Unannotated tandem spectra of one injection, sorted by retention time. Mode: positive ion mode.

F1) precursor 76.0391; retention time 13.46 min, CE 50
76.0391 = 100,
60.6512 = 69,
43.6140 = 82

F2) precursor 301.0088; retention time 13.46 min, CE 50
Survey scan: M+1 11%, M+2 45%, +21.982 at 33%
131.0117 = 100,
87.9573 = 77,
69.9960 = 72,
69.9529 = 72,
69.0648 = 73

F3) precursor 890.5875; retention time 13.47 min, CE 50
852.9777 = 88,
833.9252 = 82,
768.4384 = 70,
654.3563 = 100,
637.3439 = 74,
425.2140 = 74,
408.3100 = 79

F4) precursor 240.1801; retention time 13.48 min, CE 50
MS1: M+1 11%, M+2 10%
190.3802 = 91,
167.0950 = 84,
119.0642 = 86,
105.4255 = 85,
75.1522 = 98,
69.0693 = 100

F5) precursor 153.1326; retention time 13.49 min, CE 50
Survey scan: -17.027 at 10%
153.1353 = 4,
136.1059 = 24,
89.0974 = 100,
55.9428 = 4,
44.0486 = 3

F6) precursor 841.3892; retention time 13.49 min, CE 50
754.9449 = 96,
654.3672 = 100,
481.8347 = 69

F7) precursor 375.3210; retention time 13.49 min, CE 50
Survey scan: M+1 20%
175.5062 = 100,
153.1609 = 86,
88.2324 = 84

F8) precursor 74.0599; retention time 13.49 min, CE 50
74.0600 = 7,
46.0650 = 100

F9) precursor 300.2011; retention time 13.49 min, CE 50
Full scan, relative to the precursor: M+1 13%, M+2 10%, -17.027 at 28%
273.4572 = 88,
244.7813 = 100,
235.0626 = 82,
211.1437 = 86,
202.5703 = 91

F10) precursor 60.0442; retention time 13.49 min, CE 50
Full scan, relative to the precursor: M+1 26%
60.0443 = 100,
43.0178 = 34,
42.0337 = 2

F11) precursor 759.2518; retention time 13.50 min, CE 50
129.1022 = 54,
120.0805 = 54,
110.0718 = 100,
86.0967 = 57,
84.0803 = 65

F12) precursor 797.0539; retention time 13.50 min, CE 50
2496.9749 = 79,
1864.9130 = 100,
1439.8804 = 75,
904.0127 = 72

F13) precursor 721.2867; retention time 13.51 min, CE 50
534.7619 = 62,
429.6829 = 70,
200.0140 = 62,
110.0710 = 100,
84.0811 = 82

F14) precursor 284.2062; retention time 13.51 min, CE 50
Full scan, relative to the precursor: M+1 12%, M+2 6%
194.4187 = 100,
193.0641 = 91,
125.1349 = 89,
120.7868 = 83,
83.4811 = 77

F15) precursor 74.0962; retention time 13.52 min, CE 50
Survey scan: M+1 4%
74.0963 = 100,
46.0650 = 11

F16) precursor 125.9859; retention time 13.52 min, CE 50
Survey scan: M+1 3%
108.0447 = 100,
84.9598 = 43,
61.3784 = 35,
50.8659 = 34

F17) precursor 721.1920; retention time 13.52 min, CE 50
120.0806 = 67,
110.0713 = 88,
86.0962 = 81,
84.0806 = 100

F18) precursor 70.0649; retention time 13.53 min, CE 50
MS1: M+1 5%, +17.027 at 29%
70.0651 = 100,
54.8023 = 9

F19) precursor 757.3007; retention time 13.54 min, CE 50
733.4051 = 91,
658.3243 = 100,
440.1780 = 95

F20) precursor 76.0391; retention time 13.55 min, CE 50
76.0393 = 100,
64.5177 = 86

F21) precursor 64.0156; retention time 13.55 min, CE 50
61.6249 = 87,
59.2801 = 79,
56.6954 = 80,
55.8682 = 88,
54.5185 = 79,
52.8925 = 100,
51.3459 = 82,
50.8951 = 75,
50.6170 = 90,
48.8232 = 88,
48.0223 = 90,
46.5965 = 97,
46.5361 = 89,
46.3261 = 78,
45.9008 = 87,
44.5534 = 95,
44.0731 = 81,
43.2267 = 99,
42.2397 = 93,
41.9683 = 97,
41.3502 = 93,
40.7686 = 84,
40.0256 = 76

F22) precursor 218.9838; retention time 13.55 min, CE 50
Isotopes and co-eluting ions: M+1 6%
196.5062 = 99,
156.1615 = 91,
131.8824 = 100,
113.8363 = 83,
55.8627 = 86

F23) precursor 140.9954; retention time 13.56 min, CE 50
81.2439 = 92,
51.2650 = 100,
50.3014 = 81

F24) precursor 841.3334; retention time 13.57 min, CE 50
836.2741 = 88,
767.4462 = 82,
754.6895 = 58,
654.3615 = 100,
550.8136 = 65,
401.7497 = 69

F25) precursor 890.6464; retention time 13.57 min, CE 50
767.4415 = 100,
654.3519 = 79,
643.5661 = 63,
483.7084 = 49,
473.5389 = 52

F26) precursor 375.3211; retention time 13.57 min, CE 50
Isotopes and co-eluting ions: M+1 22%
336.2771 = 86,
234.4838 = 100,
184.9902 = 94,
109.7243 = 88,
78.4955 = 94

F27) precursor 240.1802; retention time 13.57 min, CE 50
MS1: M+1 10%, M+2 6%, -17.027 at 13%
230.6534 = 85,
112.8821 = 94,
109.5346 = 87,
64.8687 = 81,
50.9098 = 100,
50.8763 = 80

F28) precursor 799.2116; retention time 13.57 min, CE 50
214.2467 = 29,
120.0811 = 32,
110.0713 = 100,
100.8677 = 28,
84.0803 = 55

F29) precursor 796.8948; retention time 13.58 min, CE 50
410.4158 = 100

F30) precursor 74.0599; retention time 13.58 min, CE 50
74.0603 = 8,
46.0650 = 100

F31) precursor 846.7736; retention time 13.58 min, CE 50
5719.5850 = 100,
2785.5254 = 71

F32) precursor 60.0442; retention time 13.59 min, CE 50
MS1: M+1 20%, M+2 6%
60.0443 = 100,
43.0178 = 34,
42.0338 = 2

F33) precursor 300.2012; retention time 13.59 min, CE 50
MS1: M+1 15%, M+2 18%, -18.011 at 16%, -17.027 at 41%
199.2207 = 90,
94.3934 = 98,
60.9076 = 100

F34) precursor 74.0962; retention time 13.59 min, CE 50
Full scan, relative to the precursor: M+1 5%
74.0963 = 100,
46.0650 = 11

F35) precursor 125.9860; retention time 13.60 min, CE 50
108.0445 = 100,
93.1652 = 40,
75.7462 = 29

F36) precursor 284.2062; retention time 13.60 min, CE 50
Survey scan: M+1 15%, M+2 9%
135.9489 = 87,
85.0888 = 100,
72.3191 = 83,
70.1805 = 84,
65.9113 = 86

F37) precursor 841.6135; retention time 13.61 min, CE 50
767.4390 = 100,
740.3932 = 72,
636.3171 = 74,
580.1456 = 70

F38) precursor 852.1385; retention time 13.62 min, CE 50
636.0869 = 29,
474.5117 = 32,
201.1884 = 34,
120.0813 = 39,
110.0714 = 100,
94.0468 = 28

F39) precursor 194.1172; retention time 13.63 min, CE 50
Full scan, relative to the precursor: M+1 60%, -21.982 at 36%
194.1174 = 66,
135.0437 = 100,
107.0493 = 25,
58.0651 = 28

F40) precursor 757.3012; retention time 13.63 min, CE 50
723.9377 = 100,
541.1535 = 93

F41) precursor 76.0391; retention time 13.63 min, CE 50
76.0392 = 100,
58.9773 = 54

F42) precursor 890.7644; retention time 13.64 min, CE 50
820.4716 = 52,
767.4407 = 100,
713.4131 = 44

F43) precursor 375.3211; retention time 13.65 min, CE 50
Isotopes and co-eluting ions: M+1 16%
253.1122 = 100,
138.0179 = 75,
121.5753 = 79,
102.1803 = 73,
100.0342 = 78,
69.6693 = 80,
65.8035 = 78

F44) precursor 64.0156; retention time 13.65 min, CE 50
61.6042 = 99,
51.1120 = 100,
47.7082 = 95,
41.0244 = 97

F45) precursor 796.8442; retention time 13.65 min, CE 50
522.5167 = 100

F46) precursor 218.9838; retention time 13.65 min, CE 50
213.1016 = 54,
170.9973 = 56,
154.9419 = 64,
136.9313 = 100,
121.0276 = 53,
93.0332 = 65,
65.0385 = 58

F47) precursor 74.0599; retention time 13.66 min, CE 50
74.0600 = 6,
46.0650 = 100

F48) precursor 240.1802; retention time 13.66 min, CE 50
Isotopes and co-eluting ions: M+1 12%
228.4241 = 100,
207.3738 = 59,
121.4169 = 57,
68.2567 = 65,
62.0969 = 55,
57.0595 = 54

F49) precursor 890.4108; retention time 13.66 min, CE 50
670.6025 = 100

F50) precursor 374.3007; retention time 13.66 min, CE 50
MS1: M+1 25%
160.7948 = 81,
91.2290 = 86,
65.7001 = 86,
60.9763 = 85,
52.1117 = 100

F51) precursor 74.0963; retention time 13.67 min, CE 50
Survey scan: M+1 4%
74.0963 = 100,
46.0650 = 11

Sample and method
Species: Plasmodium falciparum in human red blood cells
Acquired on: Thermo Orbitrap Exploris 240
Health: infected
Strain: PfD7-GFP
Material: red blood cells
Time: 8 h
Treatment: vehicle (DMSO)
Sample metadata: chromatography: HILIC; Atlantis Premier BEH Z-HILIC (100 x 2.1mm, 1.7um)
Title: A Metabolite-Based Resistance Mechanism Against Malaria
